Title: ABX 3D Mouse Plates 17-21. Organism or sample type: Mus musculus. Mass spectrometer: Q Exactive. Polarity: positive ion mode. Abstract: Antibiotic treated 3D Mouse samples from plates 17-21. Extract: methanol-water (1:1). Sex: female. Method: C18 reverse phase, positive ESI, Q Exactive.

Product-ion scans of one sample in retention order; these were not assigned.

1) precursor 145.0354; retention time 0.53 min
126.955:12 122.019:100 121.966:7 104.058:3 104.009:4 103.054:18 102.970:3 97.008:7 84.960:19 78.997:2

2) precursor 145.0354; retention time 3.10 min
145.035:2 126.955:3 122.019:100 121.966:14 120.965:3 117.070:3 104.009:4 97.008:7 84.960:10 78.997:3 62.930:3

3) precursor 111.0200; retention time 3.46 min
98.008:7 97.010:41 89.002:16 88.969:21 88.952:7 88.004:100 87.004:23 83.049:4 78.999:4 77.999:3 70.958:54 70.942:20 69.934:13 68.963:3 67.055:3 56.965:3 55.935:7 55.055:7 55.018:5

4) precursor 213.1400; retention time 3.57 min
213.143:100 197.111:11 195.133:23 191.061:7 183.913:9 168.926:6 155.108:6 149.941:7 145.043:53 141.001:9 129.048:23 105.139:5 88.076:13 55.935:5

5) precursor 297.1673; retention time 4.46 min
297.166:100 250.939:8 233.900:10 232.928:29 184.074:6 142.846:5 130.078:5 101.879:5

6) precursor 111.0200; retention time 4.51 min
98.007:7 97.010:38 96.009:2 93.070:2 89.002:21 88.969:13 88.952:4 88.004:100 87.004:32 78.999:3 77.999:6 70.958:40 70.942:16 69.934:12 68.963:3 68.058:3 67.055:3 56.965:2 55.935:5 55.055:4

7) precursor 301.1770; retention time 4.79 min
301.177:100 278.898:7 255.881:8 245.047:5 237.908:29 235.817:6 224.900:5 117.070:6

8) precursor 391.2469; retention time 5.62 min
391.246:100 369.196:13 351.185:31 350.151:3 333.174:16 285.100:5 269.107:5 267.091:3 255.093:3 229.077:4 199.063:3 121.100:3 89.977:3 58.023:3

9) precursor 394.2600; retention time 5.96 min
394.265:100 219.219:8 184.073:35 86.097:10 66.909:7

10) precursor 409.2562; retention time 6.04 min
409.256:100 362.808:7 321.168:38 289.920:8 184.074:12 178.920:7 174.990:7 86.097:8 72.938:6 56.931:5 51.044:6

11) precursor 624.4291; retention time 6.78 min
186.078:3 185.077:10 184.073:100 125.000:6 86.097:14 60.081:3

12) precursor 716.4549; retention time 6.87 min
655.770:4 533.384:26 362.447:5 252.893:4 245.223:5 190.892:4 185.078:5 184.074:100 86.097:40 60.081:4 59.970:3 57.088:5

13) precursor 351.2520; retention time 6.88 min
351.251:100 278.255:2 201.044:3 137.097:3 100.093:3 93.070:3 91.909:2 81.070:4 54.987:2 53.994:2

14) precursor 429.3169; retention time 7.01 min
429.319:100 215.082:2 184.074:13 157.960:2 104.107:2 57.071:2

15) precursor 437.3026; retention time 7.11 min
437.303:100 223.784:5 200.143:4 184.074:30 98.949:4 74.044:4 73.041:4 52.919:4

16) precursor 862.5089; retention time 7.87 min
611.532:2 440.146:3 370.912:3 341.306:14 277.721:3 247.096:3 219.104:3 198.163:3 185.077:5 184.073:100 161.096:2 155.010:3 125.000:4 109.101:3 86.096:13 85.102:3 81.070:4 72.889:2 71.086:4 57.070:3

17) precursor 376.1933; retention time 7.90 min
336.170:5 335.167:100 334.244:15 334.163:17 333.149:22 255.068:4 118.086:3 118.078:2

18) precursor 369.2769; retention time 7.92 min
354.923:80 310.907:79 163.978:100 153.035:69 79.977:75

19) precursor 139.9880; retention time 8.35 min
139.988:4 116.972:100 98.961:9 74.097:4 57.935:18

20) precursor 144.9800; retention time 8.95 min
144.982:4 121.966:100 120.965:3 103.956:13 62.929:22

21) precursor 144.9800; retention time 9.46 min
144.982:3 121.966:100 120.965:2 103.956:13 62.929:20

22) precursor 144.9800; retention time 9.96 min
144.982:5 121.966:100 103.956:10 62.930:20

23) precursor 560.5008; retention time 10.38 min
560.502:100 540.011:5 521.367:4 351.210:4 327.039:4 141.124:4

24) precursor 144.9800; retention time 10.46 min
144.982:4 121.966:100 103.956:13 62.929:20

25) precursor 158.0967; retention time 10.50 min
158.096:100 141.147:5 117.960:7 115.964:6 108.909:4 102.091:6 90.977:31 73.019:5 59.079:4

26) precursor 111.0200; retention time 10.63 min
70.066:100 69.045:46

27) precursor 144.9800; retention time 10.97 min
144.982:5 121.966:100 103.956:11 62.930:20

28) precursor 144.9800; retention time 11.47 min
144.982:5 121.966:100 103.956:12 62.929:20

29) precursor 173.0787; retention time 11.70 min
173.079:100 118.968:5
